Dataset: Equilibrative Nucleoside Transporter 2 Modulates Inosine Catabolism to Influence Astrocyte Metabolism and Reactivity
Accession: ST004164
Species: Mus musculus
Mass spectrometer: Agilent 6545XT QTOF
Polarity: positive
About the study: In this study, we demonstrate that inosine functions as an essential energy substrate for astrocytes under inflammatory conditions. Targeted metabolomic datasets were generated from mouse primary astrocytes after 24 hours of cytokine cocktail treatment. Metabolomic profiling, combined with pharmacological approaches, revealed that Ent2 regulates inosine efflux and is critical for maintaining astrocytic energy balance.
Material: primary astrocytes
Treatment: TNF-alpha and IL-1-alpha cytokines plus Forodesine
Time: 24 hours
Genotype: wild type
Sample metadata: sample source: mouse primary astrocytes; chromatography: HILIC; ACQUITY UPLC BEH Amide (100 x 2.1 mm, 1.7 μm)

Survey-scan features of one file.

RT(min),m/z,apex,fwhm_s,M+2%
7.66,950.288,7.2e2,3,-
7.66,950.089,5.2e2,3,-
7.66,950.690,4.8e2,3,-
7.66,320.873,3.0e2,5,-
7.66,791.908,8.9e2,3,-
7.66,950.489,7.3e2,3,-
7.66,679.210,4.8e2,3,-
7.66,791.741,3.9e2,2,-
7.66,950.888,2.9e2,2,-
7.68,679.067,5.2e2,4,-
7.68,678.923,3.2e2,3,-
7.68,413.265,2.8e2,5,-
7.69,129.102,4.3e2,26,-
7.69,130.142,3.3e2,4,-
7.71,250.987,3.5e2,5,-
7.71,156.961,2.9e2,16,-
7.71,229.155,2.9e2,4,-
7.72,830.754,5.6e2,4,-
7.72,623.194,4.6e2,2,-
7.72,124.076,3.3e2,11,-
7.73,712.219,1.2e3,3,-
7.73,712.363,1.2e3,4,-
7.73,712.649,6.3e2,4,-
7.74,712.076,7.7e2,4,-
7.74,830.587,6.3e2,3,-
7.74,623.317,5.5e2,3,-
7.74,55.054,4.2e2,10,-
7.75,712.506,9.5e2,3,-
7.75,623.444,4.5e2,4,-
7.75,425.362,3.1e2,5,-
7.76,152.070,4.0e2,32,-
7.76,165.054,3.4e2,7,-
7.76,170.118,2.7e2,8,-
7.76,136.062,5.2e2,106,-
7.76,143.154,3.0e2,7,-
7.76,105.954,2.6e2,4,-
7.79,156.139,3.7e2,11,-
7.81,107.086,3.6e2,25,-
7.82,125.071,3.2e2,10,-
7.82,123.117,2.8e2,10,-
7.82,195.138,2.6e2,8,-
7.83,206.653,6.6e2,16,-
7.84,175.119,4.7e2,46,-
7.84,857.569,3.6e2,3,-
7.85,225.131,6.9e2,241,-
7.85,73.085,3.3e2,2,-
7.87,84.045,4.3e2,33,-
7.90,251.981,3.4e2,20,-
7.90,101.060,3.2e2,8,-
7.91,147.169,3.3e2,3,-
7.91,320.873,3.0e2,4,-
7.91,105.954,2.9e2,7,-
7.93,109.064,4.4e2,9,-
7.93,153.138,3.2e2,7,-
7.94,100.076,3.0e2,3,-
7.95,132.076,3.4e2,12,-
7.96,447.343,3.0e2,5,-
7.97,250.987,4.3e2,40,-
7.97,119.087,3.6e2,12,-
7.97,375.098,3.2e2,10,-
7.99,111.044,2.7e2,4,-
8.00,714.812,1.0e3,15,-
8.00,156.961,4.0e2,3,-
8.00,780.066,3.0e2,4,-
8.00,121.064,3.2e2,5,-
8.01,779.702,1.4e3,24,-
8.01,952.187,5.3e2,22,-
8.01,779.246,4.7e2,22,-
8.01,954.855,4.3e2,3,-
8.01,447.344,2.8e2,4,-
8.02,779.338,1.1e3,22,-
8.02,779.974,6.1e2,19,-
8.02,413.264,3.7e2,12,-
8.02,105.954,3.2e2,4,-
8.04,781.518,6.0e2,15,-
8.04,112.076,4.0e2,31,-
8.04,781.336,3.5e2,6,-
8.04,183.102,2.9e2,4,-
8.05,857.471,9.9e2,9,-
8.05,952.967,8.3e2,24,-
8.05,1071.585,6.4e2,18,-
8.05,1071.460,5.5e2,25,-
8.05,1074.208,2.7e2,7,-
8.06,116.071,4.9e2,27,-
8.06,130.142,3.7e2,33,-
8.06,101.060,2.9e2,2,-
8.06,108.044,2.6e2,5,-
8.07,779.793,1.4e3,22,-
8.07,103.086,5.7e2,40,-
8.07,781.425,5.1e2,10,-
8.08,952.410,1.5e3,22,-
8.08,954.963,7.0e2,20,-
8.08,714.476,6.3e2,17,-
8.08,137.097,4.1e2,19,-
8.09,954.851,5.3e2,13,-
8.09,716.561,3.8e2,5,-
8.09,119.087,3.4e2,5,-
8.09,320.873,3.3e2,2,-
8.09,108.080,2.8e2,8,-
8.10,952.856,1.3e3,22,-
8.10,714.644,1.0e3,15,-
8.10,779.884,1.0e3,18,-
8.10,714.560,9.0e2,17,-
8.10,781.610,6.6e2,21,-
8.10,781.698,4.6e2,12,-
8.10,952.298,9.2e2,19,-
8.10,857.670,6.3e2,18,-
8.10,153.091,4.2e2,99,-
8.10,954.741,4.1e2,15,-
8.10,1071.209,3.6e2,2,-
8.10,183.102,3.5e2,3,-
8.11,857.570,7.7e2,16,-
8.11,124.076,4.5e2,6,-
8.11,659.826,3.8e2,6,-
8.12,857.370,7.5e2,19,-
8.12,953.078,6.4e2,17,-
8.13,779.429,1.5e3,20,-
8.13,1071.333,5.9e2,20,-
8.14,857.771,5.1e2,12,-
8.14,101.060,4.0e2,4,-
8.15,714.728,1.1e3,21,-
8.15,714.978,7.3e2,18,-
8.15,781.792,5.1e2,6,-
8.15,859.767,3.9e2,2,-
8.15,953.190,3.6e2,11,-
8.15,156.961,2.7e2,5,-
8.15,714.894,8.0e2,23,-
8.15,143.154,2.8e2,2,-
8.15,139.094,2.4e2,5,-
8.16,715.061,4.4e2,6,-
8.16,100.076,4.3e2,19,-
8.16,73.085,3.5e2,13,-
8.16,165.054,2.5e2,4,-
8.17,857.271,7.8e2,3,-
8.17,129.102,3.7e2,10,-
8.17,909.715,3.1e2,4,-
8.17,819.150,2.8e2,5,-
8.18,857.169,5.4e2,21,-
8.18,780.066,3.7e2,6,-
8.19,909.939,5.8e2,6,-
8.20,147.169,3.0e2,4,-
8.20,123.117,2.9e2,4,-
8.21,955.298,4.9e2,20,-
8.21,910.163,3.6e2,5,-
8.21,1071.210,3.4e2,4,-
8.21,781.703,3.2e2,3,-
8.22,910.051,5.7e2,7,-
8.23,79.054,4.2e2,62,-
8.23,182.081,3.5e2,32,-
8.24,112.076,3.9e2,8,-
8.24,121.040,3.0e2,12,-
8.25,105.954,2.6e2,10,-
8.26,119.088,3.4e2,8,-
8.27,315.239,4.1e2,8,-
8.28,137.097,3.6e2,3,-
8.28,153.138,3.4e2,5,-
8.28,183.102,3.4e2,4,-
8.30,413.264,3.3e2,12,-
8.30,202.105,3.0e2,2,-
8.30,235.060,3.0e2,8,-
8.31,124.076,5.3e2,9,-
8.31,55.054,4.3e2,30,-
8.31,109.064,4.2e2,17,-
8.32,155.070,4.3e2,40,-
8.35,902.111,7.3e2,10,-
8.35,991.921,5.9e2,13,-
8.35,902.202,5.3e2,13,-
8.35,902.293,4.4e2,7,-
8.35,156.961,3.0e2,9,-
8.36,200.094,8.2e2,17,-
8.36,125.071,3.6e2,52,-
8.36,763.329,3.6e2,5,-
8.36,129.102,3.5e2,9,-
8.37,992.221,6.4e2,12,-
8.37,901.836,5.8e2,17,-
8.37,826.851,4.9e2,19,-
8.38,992.120,7.4e2,27,-
8.38,826.936,6.8e2,14,-
8.38,827.103,3.4e2,5,-
8.39,902.020,7.8e2,12,-
8.39,156.139,3.3e2,6,-
8.40,901.929,7.7e2,14,-
8.40,111.080,5.7e2,43,-
8.40,992.422,4.5e2,9,-
8.40,991.819,4.2e2,9,-
8.40,827.017,3.9e2,8,-
8.40,235.060,3.3e2,8,-
8.41,826.768,4.4e2,15,-
8.41,763.248,3.5e2,5,-
8.44,901.746,4.5e2,14,-
8.45,251.982,3.3e2,29,-
8.45,70.066,4.0e2,17,-
8.46,119.087,3.8e2,12,-
8.46,425.362,2.9e2,8,-
8.47,154.086,3.1e2,3,-
8.47,427.376,2.6e2,5,-
8.48,175.119,3.2e2,10,-
8.49,763.400,3.0e2,3,-
8.50,992.020,5.6e2,20,-
8.50,170.117,2.8e2,7,-
